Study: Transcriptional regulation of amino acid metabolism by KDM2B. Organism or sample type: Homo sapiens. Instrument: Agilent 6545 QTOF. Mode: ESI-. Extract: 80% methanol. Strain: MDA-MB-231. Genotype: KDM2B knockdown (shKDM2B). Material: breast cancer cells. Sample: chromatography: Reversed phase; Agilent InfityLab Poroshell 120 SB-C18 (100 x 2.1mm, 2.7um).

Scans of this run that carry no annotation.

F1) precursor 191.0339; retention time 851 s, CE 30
<mz_values>58.9932 87.9239 102.9472 103.9190 105.0157 111.0074 129.0198 130.0166 146.9373 170.9862</mz_values>
<intensity_values>17 6 100 5 6 5 4 10 33 8</intensity_values>

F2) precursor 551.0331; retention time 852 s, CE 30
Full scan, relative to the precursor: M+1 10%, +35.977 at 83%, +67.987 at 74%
<mz_values>179.0086 287.3303 326.9869 340.9874 346.9961 366.9994 371.1482 387.0071 407.0174 450.9811</mz_values>
<intensity_values>38 15 22 28 84 100 30 56 17 16</intensity_values>

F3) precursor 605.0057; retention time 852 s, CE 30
<mz_values>421.0058 440.9688 460.9824 480.9870 501.0015 505.0034 524.9849 545.0042 565.0041 605.0094</mz_values>
<intensity_values>30 100 70 35 28 34 28 35 33 59</intensity_values>

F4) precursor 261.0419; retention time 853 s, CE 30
<mz_values>129.0197 130.0166 131.0122 216.0382 217.0328 218.0308 219.0266 243.0305 244.0255 261.0434</mz_values>
<intensity_values>26 100 60 2 17 26 4 9 9 11</intensity_values>

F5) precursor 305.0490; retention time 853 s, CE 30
<mz_values>130.0166 173.0269 174.0242 175.0192 244.0288 261.0437 262.0385 264.9880 287.0392 288.0336</mz_values>
<intensity_values>18 34 100 56 12 14 16 12 48 40</intensity_values>

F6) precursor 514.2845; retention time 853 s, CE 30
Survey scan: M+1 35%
<mz_values>311.0082 322.9970 331.0169 350.9847 354.9980 370.9922 390.9803 414.9833 434.9951 514.2893</mz_values>
<intensity_values>1 1 1 1 1 1 1 1 1 100</intensity_values>

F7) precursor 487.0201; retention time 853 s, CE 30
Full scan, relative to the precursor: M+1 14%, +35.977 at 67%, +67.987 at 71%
<mz_values>302.9877 316.9817 322.9918 340.9814 342.9976 363.0041 386.9926 406.9862 426.9841 446.9926</mz_values>
<intensity_values>41 26 100 19 69 24 23 18 36 18</intensity_values>

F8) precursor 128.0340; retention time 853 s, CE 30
<mz_values>60.0952 72.1188 92.9411 128.0344</mz_values>
<intensity_values>33 61 38 100</intensity_values>

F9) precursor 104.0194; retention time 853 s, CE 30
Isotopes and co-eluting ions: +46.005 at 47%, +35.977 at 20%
<mz_values>50.8361 78.0241 87.0305</mz_values>
<intensity_values>83 100 86</intensity_values>

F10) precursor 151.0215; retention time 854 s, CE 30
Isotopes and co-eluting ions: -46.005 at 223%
<mz_values>78.9840 104.0198 105.0157 130.0152 131.0121</mz_values>
<intensity_values>3 21 100 8 32</intensity_values>

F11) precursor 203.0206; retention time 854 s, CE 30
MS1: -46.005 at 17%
<mz_values>129.0198 130.0166 148.0262 156.0196 157.0152 158.0108 160.0273 173.0269 174.0241 182.9880</mz_values>
<intensity_values>7 19 1 1 35 100 2 1 2 2</intensity_values>

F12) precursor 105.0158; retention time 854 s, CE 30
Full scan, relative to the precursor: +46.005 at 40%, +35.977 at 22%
<mz_values>55.9174 71.6868 97.7180 105.0168</mz_values>
<intensity_values>52 100 68 57</intensity_values>

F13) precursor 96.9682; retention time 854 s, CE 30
<mz_values>53.0245 78.9574 79.9556</mz_values>
<intensity_values>2 100 6</intensity_values>

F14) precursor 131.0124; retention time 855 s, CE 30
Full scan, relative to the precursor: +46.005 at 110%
<mz_values>69.0448 113.7105 128.1018 129.1380</mz_values>
<intensity_values>79 95 82 100</intensity_values>

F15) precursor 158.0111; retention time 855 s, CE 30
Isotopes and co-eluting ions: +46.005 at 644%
<mz_values>87.0051 92.9947 97.0644 102.9878 114.9876 129.0196 130.0165 131.0122 144.9986 158.0107</mz_values>
<intensity_values>3 5 2 5 11 11 92 100 3 22</intensity_values>

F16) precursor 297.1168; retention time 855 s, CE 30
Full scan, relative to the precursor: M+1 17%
<mz_values>68.9948 96.9584 112.9837 164.9957 180.9899 228.9901 236.9968 256.9834 276.9868 297.1175</mz_values>
<intensity_values>1 2 3 1 1 2 1 7 5 100</intensity_values>

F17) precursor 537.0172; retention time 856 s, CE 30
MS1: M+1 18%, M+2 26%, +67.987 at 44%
<mz_values>322.9970 328.9813 350.9847 352.9810 372.9912 392.9986 413.0019 416.9791 436.9898 476.9899</mz_values>
<intensity_values>12 12 18 80 100 45 21 14 23 11</intensity_values>

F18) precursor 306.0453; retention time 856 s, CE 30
<mz_values>131.0122 173.0267 174.0240 175.0191 244.0258 262.0385 266.9872 287.0383 288.0334 289.0326</mz_values>
<intensity_values>22 13 94 100 13 19 21 20 69 24</intensity_values>

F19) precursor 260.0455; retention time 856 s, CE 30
<mz_values>128.0235 129.0198 130.0166 131.0123 216.0385 217.0357 218.0309 242.0350 243.0304 260.0461</mz_values>
<intensity_values>5 59 100 29 11 25 10 7 12 8</intensity_values>

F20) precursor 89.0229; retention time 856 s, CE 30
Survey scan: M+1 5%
<mz_values>72.3313 89.0231</mz_values>
<intensity_values>8 100</intensity_values>

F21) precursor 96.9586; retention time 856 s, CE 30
<mz_values>58.6235 63.3646 78.9574 79.9556 80.5242 92.6376 96.9584</mz_values>
<intensity_values>1 1 86 4 1 1 100</intensity_values>

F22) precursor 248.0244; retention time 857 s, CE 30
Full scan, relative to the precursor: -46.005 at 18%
<mz_values>173.0267 174.0241 175.0190 201.0212 202.0197 203.0148 217.0355 218.0309 219.0262 220.0297</mz_values>
<intensity_values>18 95 55 20 100 68 22 74 47 19</intensity_values>

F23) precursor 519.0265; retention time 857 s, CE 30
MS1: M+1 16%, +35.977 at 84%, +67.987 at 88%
<mz_values>305.0046 314.9841 328.9870 334.9931 352.9828 354.9972 375.0030 398.9911 418.9811 438.9982</mz_values>
<intensity_values>20 31 26 90 19 100 45 23 25 32</intensity_values>

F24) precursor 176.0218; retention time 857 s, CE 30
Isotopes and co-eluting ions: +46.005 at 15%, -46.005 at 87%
<mz_values>92.9940 113.0006 118.9647 130.0152 131.0137 146.9594 147.9647 154.9915 160.9758 176.0206</mz_values>
<intensity_values>19 18 11 9 9 100 6 5 10 6</intensity_values>

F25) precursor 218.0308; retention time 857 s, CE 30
<mz_values>86.0086 87.0051 144.0315 145.0284 172.0273 173.0245 200.0191 201.0158 218.0310</mz_values>
<intensity_values>2 5 2 1 5 6 3 1 100</intensity_values>

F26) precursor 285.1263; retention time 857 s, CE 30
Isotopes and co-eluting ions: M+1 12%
<mz_values>59.0124 78.9573 180.9922 204.9908 216.9904 220.9830 223.1708 244.9826 264.9911 267.1949</mz_values>
<intensity_values>1 100 2 1 2 1 1 7 7 2</intensity_values>

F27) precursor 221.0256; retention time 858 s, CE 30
<mz_values>89.0035 130.0166 131.0121 145.0284 154.9915 174.0242 175.0191 176.0174 191.0140 203.0148</mz_values>
<intensity_values>18 6 17 8 8 36 100 10 6 4</intensity_values>

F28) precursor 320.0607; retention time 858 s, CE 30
<mz_values>130.0166 131.0123 174.0222 175.0193 188.0395 189.0362 254.9864 288.0338 302.0497 303.0487</mz_values>
<intensity_values>25 37 74 97 46 66 32 29 100 21</intensity_values>

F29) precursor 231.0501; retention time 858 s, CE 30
<mz_values>86.0085 87.0051 99.9243 101.0209 102.0036 115.9193 190.9915 210.9992 214.0376 231.0515</mz_values>
<intensity_values>5 6 3 2 2 3 4 4 2 100</intensity_values>

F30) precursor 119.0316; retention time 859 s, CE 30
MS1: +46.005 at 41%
<mz_values>64.3681 71.7934 91.9589</mz_values>
<intensity_values>67 100 57</intensity_values>
